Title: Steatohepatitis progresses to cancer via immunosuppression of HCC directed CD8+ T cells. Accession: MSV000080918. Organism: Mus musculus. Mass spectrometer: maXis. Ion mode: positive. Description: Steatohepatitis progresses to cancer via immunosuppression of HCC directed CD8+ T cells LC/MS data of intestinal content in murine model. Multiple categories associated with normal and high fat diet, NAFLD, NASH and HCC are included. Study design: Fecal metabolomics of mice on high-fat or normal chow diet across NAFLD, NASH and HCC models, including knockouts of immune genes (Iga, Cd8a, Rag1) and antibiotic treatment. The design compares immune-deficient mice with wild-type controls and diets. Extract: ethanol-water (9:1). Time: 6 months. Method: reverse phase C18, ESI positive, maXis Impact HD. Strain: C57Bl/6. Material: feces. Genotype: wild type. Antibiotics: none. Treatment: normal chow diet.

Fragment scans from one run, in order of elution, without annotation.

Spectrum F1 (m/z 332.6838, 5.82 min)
> 95.090 [25]
> 137.026 [16]
> 139.003 [14]
> 166.082 [15]
> 170.066 [17]
> 175.021 [14]
> 195.032 [17]
> 196.072 [14]
> 213.127 [16]
> 225.117 [14]
> 229.084 [17]
> 253.075 [14]
> 253.153 [20]
> 262.137 [21]
> 279.166 [15]
> 280.146 [39]
> 292.998 [17]
> 299.164 [17]
> 309.672 [38]
> 310.672 [21]
> 321.178 [100]
> 321.675 [35]

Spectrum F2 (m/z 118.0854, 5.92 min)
> 76.932 [11]
> 118.084 [100]

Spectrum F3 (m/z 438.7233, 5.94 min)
> 79.052 [7]
> 95.085 [9]
> 119.080 [5]
> 149.130 [9]
> 159.118 [8]
> 161.131 [8]
> 170.999 [7]
> 203.023 [9]
> 229.192 [6]
> 267.214 [5]
> 279.034 [6]
> 331.199 [5]
> 335.026 [26]
> 381.315 [6]
> 418.217 [8]
> 418.718 [10]
> 422.352 [7]
> 427.216 [100]
> 427.720 [31]
> 428.216 [10]
> 436.297 [5]
> 438.721 [9]

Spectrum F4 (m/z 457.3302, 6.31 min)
> 85.029 [68]
> 115.060 [35]
> 121.101 [62]
> 125.067 [41]
> 131.082 [74]
> 147.115 [38]
> 161.132 [38]
> 163.112 [34]
> 177.033 [39]
> 177.164 [44]
> 204.111 [36]
> 221.154 [67]
> 221.186 [57]
> 277.185 [39]
> 291.200 [39]
> 319.192 [37]
> 359.988 [38]
> 368.997 [34]
> 382.994 [49]
> 393.319 [57]
> 439.313 [49]
> 457.327 [100]

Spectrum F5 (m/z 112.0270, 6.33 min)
> 79.995 [9]
> 88.006 [26]
> 90.013 [17]
> 93.020 [28]
> 97.008 [42]
> 97.028 [18]
> 98.009 [11]
> 98.021 [15]
> 100.013 [21]
> 100.031 [16]
> 106.027 [17]
> 107.021 [11]
> 109.011 [15]
> 110.017 [23]
> 112.027 [100]

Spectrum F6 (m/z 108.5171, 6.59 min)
> 87.004 [100]
> 96.011 [30]
> 98.017 [27]
> 98.045 [26]
> 105.031 [24]

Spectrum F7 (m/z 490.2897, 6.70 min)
> 87.045 [14]
> 147.079 [16]
> 184.071 [34]
> 187.150 [14]
> 204.136 [15]
> 223.079 [23]
> 255.910 [18]
> 273.063 [20]
> 285.238 [18]
> 298.129 [14]
> 301.670 [15]
> 319.102 [15]
> 338.836 [16]
> 342.005 [22]
> 401.284 [14]
> 427.230 [21]
> 427.383 [16]
> 431.215 [32]
> 437.282 [15]
> 447.362 [14]
> 487.317 [16]
> 490.295 [100]

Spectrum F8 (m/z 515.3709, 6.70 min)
> 110.071 [8]
> 113.978 [9]
> 125.040 [8]
> 139.022 [8]
> 161.135 [10]
> 166.094 [8]
> 173.132 [19]
> 184.071 [100]
> 189.166 [11]
> 199.152 [9]
> 215.170 [8]
> 224.986 [8]
> 225.164 [9]
> 233.141 [9]
> 269.091 [9]
> 317.109 [8]
> 342.958 [8]
> 354.147 [8]
> 441.203 [8]
> 470.994 [13]
> 513.324 [18]
> 515.373 [18]

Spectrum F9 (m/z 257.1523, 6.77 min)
> 107.087 [21]
> 121.101 [20]
> 147.119 [30]
> 159.193 [14]
> 169.029 [14]
> 170.078 [23]
> 171.094 [13]
> 178.056 [16]
> 179.096 [20]
> 184.096 [15]
> 216.125 [20]
> 221.076 [15]
> 223.041 [22]
> 224.126 [32]
> 225.132 [77]
> 228.129 [17]
> 233.128 [51]
> 234.136 [100]
> 239.147 [15]
> 245.136 [14]
> 246.146 [91]
> 255.145 [25]

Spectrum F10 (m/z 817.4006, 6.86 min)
> 127.001 [14]
> 150.139 [4]
> 174.124 [4]
> 200.999 [7]
> 203.015 [27]
> 215.179 [5]
> 359.020 [5]
> 360.236 [5]
> 361.036 [78]
> 362.038 [18]
> 363.047 [6]
> 376.299 [4]
> 379.049 [5]
> 396.017 [4]
> 440.361 [14]
> 601.203 [5]
> 698.398 [4]
> 813.439 [8]
> 813.668 [5]
> 814.455 [5]
> 815.388 [34]
> 817.399 [100]

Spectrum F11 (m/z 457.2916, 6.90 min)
> 165.051 [4]
> 168.006 [4]
> 173.132 [4]
> 189.163 [5]
> 206.107 [3]
> 219.162 [3]
> 238.166 [4]
> 252.002 [4]
> 261.175 [3]
> 282.245 [3]
> 285.238 [8]
> 294.022 [4]
> 391.151 [4]
> 393.386 [4]
> 411.010 [16]
> 412.019 [4]
> 424.254 [3]
> 435.946 [3]
> 438.723 [4]
> 454.328 [8]
> 455.341 [8]
> 457.294 [100]

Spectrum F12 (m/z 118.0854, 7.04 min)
> 76.931 [5]
> 118.085 [100]

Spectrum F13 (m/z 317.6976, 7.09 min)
> 119.082 [18]
> 125.002 [15]
> 167.036 [20]
> 183.025 [13]
> 199.950 [21]
> 215.938 [12]
> 238.144 [25]
> 247.146 [28]
> 256.171 [15]
> 265.158 [16]
> 270.035 [14]
> 281.248 [14]
> 285.905 [16]
> 295.176 [13]
> 296.680 [16]
> 297.164 [13]
> 301.223 [21]
> 303.684 [26]
> 306.190 [100]
> 306.365 [14]
> 308.174 [13]
> 315.189 [14]

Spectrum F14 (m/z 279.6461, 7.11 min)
> 118.920 [19]
> 124.999 [34]
> 131.085 [15]
> 137.025 [12]
> 139.030 [12]
> 152.906 [14]
> 158.024 [12]
> 162.947 [41]
> 173.030 [11]
> 180.955 [21]
> 181.026 [16]
> 184.070 [100]
> 187.949 [12]
> 194.956 [12]
> 211.980 [12]
> 214.960 [12]
> 216.980 [18]
> 233.130 [14]
> 240.098 [77]
> 258.107 [13]
> 258.139 [15]
> 259.010 [12]

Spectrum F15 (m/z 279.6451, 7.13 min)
> 81.070 [13]
> 86.090 [15]
> 118.920 [28]
> 125.001 [41]
> 134.165 [16]
> 162.947 [19]
> 180.957 [16]
> 184.071 [46]
> 192.215 [13]
> 192.947 [19]
> 210.096 [17]
> 210.146 [18]
> 219.068 [21]
> 222.082 [13]
> 228.986 [33]
> 240.098 [100]
> 241.097 [13]
> 247.112 [16]
> 259.065 [16]
> 263.245 [17]
> 265.205 [16]
> 278.134 [18]

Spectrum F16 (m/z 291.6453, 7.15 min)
> 80.062 [13]
> 86.103 [20]
> 121.099 [19]
> 124.897 [13]
> 125.000 [22]
> 151.110 [22]
> 153.021 [22]
> 153.088 [13]
> 162.947 [17]
> 184.073 [41]
> 186.005 [15]
> 190.047 [16]
> 196.135 [26]
> 198.119 [13]
> 201.092 [13]
> 233.999 [17]
> 240.093 [100]
> 245.943 [13]
> 264.868 [21]
> 266.947 [23]
> 271.148 [19]
> 285.111 [13]

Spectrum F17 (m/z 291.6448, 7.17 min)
> 95.087 [55]
> 118.917 [43]
> 124.999 [55]
> 166.918 [49]
> 180.044 [55]
> 184.074 [40]
> 193.054 [49]
> 198.969 [53]
> 207.028 [32]
> 216.977 [45]
> 221.061 [43]
> 228.978 [72]
> 229.985 [38]
> 240.027 [60]
> 240.097 [100]
> 242.103 [40]
> 260.930 [62]
> 265.154 [43]
> 266.972 [51]
> 285.955 [53]

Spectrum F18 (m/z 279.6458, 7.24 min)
> 95.089 [20]
> 104.106 [66]
> 112.990 [79]
> 124.999 [28]
> 131.001 [27]
> 136.929 [33]
> 154.941 [40]
> 158.038 [32]
> 166.976 [19]
> 167.027 [17]
> 172.947 [18]
> 180.954 [27]
> 184.072 [100]
> 199.974 [20]
> 216.978 [34]
> 228.976 [50]
> 237.104 [24]
> 240.095 [68]
> 254.992 [20]
> 258.040 [20]
> 261.112 [17]
> 263.243 [18]

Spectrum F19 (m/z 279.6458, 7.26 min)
> 81.068 [16]
> 104.106 [48]
> 112.989 [30]
> 117.075 [15]
> 124.998 [60]
> 130.996 [36]
> 135.924 [28]
> 136.931 [20]
> 138.059 [17]
> 139.030 [17]
> 172.953 [19]
> 184.073 [100]
> 210.965 [22]
> 216.976 [24]
> 223.237 [18]
> 228.977 [20]
> 240.103 [25]
> 244.021 [26]
> 248.081 [17]
> 258.041 [22]
> 271.140 [25]
> 278.067 [16]

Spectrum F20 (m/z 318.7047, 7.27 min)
> 79.016 [5]
> 81.071 [7]
> 97.991 [5]
> 145.098 [7]
> 206.131 [6]
> 227.143 [5]
> 248.161 [11]
> 257.167 [8]
> 283.161 [7]
> 286.688 [7]
> 295.159 [10]
> 295.687 [11]
> 296.191 [7]
> 298.201 [5]
> 304.694 [8]
> 306.171 [7]
> 307.196 [100]
> 307.698 [30]
> 308.201 [23]
> 309.196 [8]
> 316.203 [19]
> 316.701 [11]

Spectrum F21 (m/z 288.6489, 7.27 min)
> 119.092 [31]
> 123.040 [26]
> 141.002 [25]
> 141.971 [29]
> 149.134 [29]
> 159.026 [29]
> 161.140 [29]
> 164.038 [23]
> 166.021 [28]
> 168.990 [28]
> 181.013 [33]
> 181.121 [29]
> 184.079 [80]
> 185.963 [29]
> 240.099 [100]
> 252.970 [33]
> 255.010 [30]
> 256.002 [96]
> 256.088 [32]
> 276.341 [23]
> 279.127 [24]
> 287.131 [72]

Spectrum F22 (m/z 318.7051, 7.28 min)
> 93.070 [7]
> 97.992 [15]
> 107.087 [7]
> 135.115 [7]
> 157.028 [7]
> 230.151 [10]
> 239.156 [8]
> 248.161 [22]
> 257.164 [13]
> 266.175 [7]
> 273.134 [6]
> 283.152 [12]
> 295.686 [10]
> 296.188 [13]
> 298.208 [12]
> 305.196 [8]
> 306.162 [7]
> 307.196 [100]
> 307.699 [34]
> 308.197 [6]
> 316.205 [12]
> 316.704 [16]

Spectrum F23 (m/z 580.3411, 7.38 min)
> 76.022 [17]
> 81.071 [15]
> 104.104 [8]
> 121.103 [10]
> 130.048 [7]
> 160.829 [8]
> 162.944 [8]
> 163.148 [12]
> 179.046 [21]
> 184.075 [8]
> 223.144 [8]
> 227.046 [7]
> 234.059 [12]
> 276.847 [9]
> 297.019 [9]
> 308.086 [23]
> 496.344 [11]
> 505.315 [8]
> 518.344 [7]
> 519.316 [10]
> 522.326 [10]
> 580.338 [100]

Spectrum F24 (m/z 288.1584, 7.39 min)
> 90.978 [23]
> 129.058 [25]
> 131.087 [26]
> 162.944 [23]
> 166.064 [37]
> 184.072 [100]
> 191.864 [36]
> 198.966 [44]
> 213.083 [28]
> 218.940 [32]
> 220.915 [30]
> 228.963 [22]
> 240.092 [30]
> 241.102 [25]
> 245.887 [29]
> 250.153 [30]
> 268.151 [30]
> 268.317 [23]
> 276.873 [26]
> 277.148 [66]
> 284.952 [30]
> 286.153 [38]

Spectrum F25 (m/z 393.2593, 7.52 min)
> 139.074 [6]
> 143.088 [5]
> 184.071 [7]
> 187.156 [6]
> 229.137 [6]
> 243.136 [5]
> 277.161 [9]
> 288.696 [3]
> 297.172 [15]
> 327.122 [6]
> 329.892 [9]
> 332.944 [5]
> 333.188 [6]
> 333.243 [6]
> 357.193 [5]
> 357.245 [6]
> 368.159 [8]
> 373.740 [7]
> 389.211 [3]
> 391.264 [10]
> 391.296 [5]
> 393.261 [100]

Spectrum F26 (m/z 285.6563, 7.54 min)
> 79.984 [8]
> 104.104 [22]
> 109.101 [16]
> 115.109 [9]
> 154.940 [26]
> 159.118 [9]
> 180.955 [40]
> 184.072 [61]
> 186.077 [10]
> 192.956 [19]
> 198.967 [19]
> 210.966 [22]
> 214.960 [9]
> 224.107 [27]
> 228.983 [13]
> 254.991 [23]
> 268.142 [17]
> 273.051 [10]
> 275.960 [12]
> 277.119 [13]
> 277.154 [100]
> 283.159 [10]

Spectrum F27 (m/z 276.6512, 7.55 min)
> 85.063 [26]
> 95.088 [19]
> 99.085 [21]
> 104.109 [18]
> 140.922 [21]
> 153.058 [18]
> 154.920 [33]
> 158.042 [37]
> 167.042 [26]
> 169.036 [19]
> 184.073 [100]
> 188.919 [19]
> 190.960 [23]
> 207.930 [17]
> 208.005 [21]
> 237.994 [21]
> 258.039 [20]
> 258.988 [22]
> 259.013 [20]
> 259.161 [23]
> 263.006 [19]
> 269.935 [20]

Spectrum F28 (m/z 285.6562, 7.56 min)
> 85.000 [16]
> 104.107 [80]
> 112.989 [25]
> 118.920 [20]
> 130.026 [13]
> 131.001 [23]
> 135.925 [15]
> 136.930 [18]
> 154.938 [13]
> 158.042 [13]
> 162.949 [25]
> 163.108 [14]
> 166.049 [16]
> 167.018 [12]
> 184.069 [99]
> 188.020 [13]
> 216.982 [15]
> 267.863 [13]
> 273.949 [17]
> 276.147 [16]
> 276.898 [18]
> 277.152 [100]

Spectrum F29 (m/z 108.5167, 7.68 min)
> 77.997 [51]
> 87.902 [13]
> 90.948 [26]
> 96.008 [100]
> 105.023 [30]

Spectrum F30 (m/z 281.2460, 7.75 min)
> 83.087 [37]
> 97.100 [76]
> 112.989 [57]
> 118.922 [70]
> 121.103 [39]
> 123.079 [33]
> 123.115 [33]
> 135.116 [38]
> 136.930 [55]
> 154.940 [84]
> 163.145 [45]
> 172.953 [36]
> 183.136 [57]
> 184.072 [56]
> 190.958 [33]
> 192.960 [48]
> 197.916 [40]
> 221.226 [48]
> 239.130 [51]
> 248.134 [100]
> 263.242 [74]
> 272.997 [32]
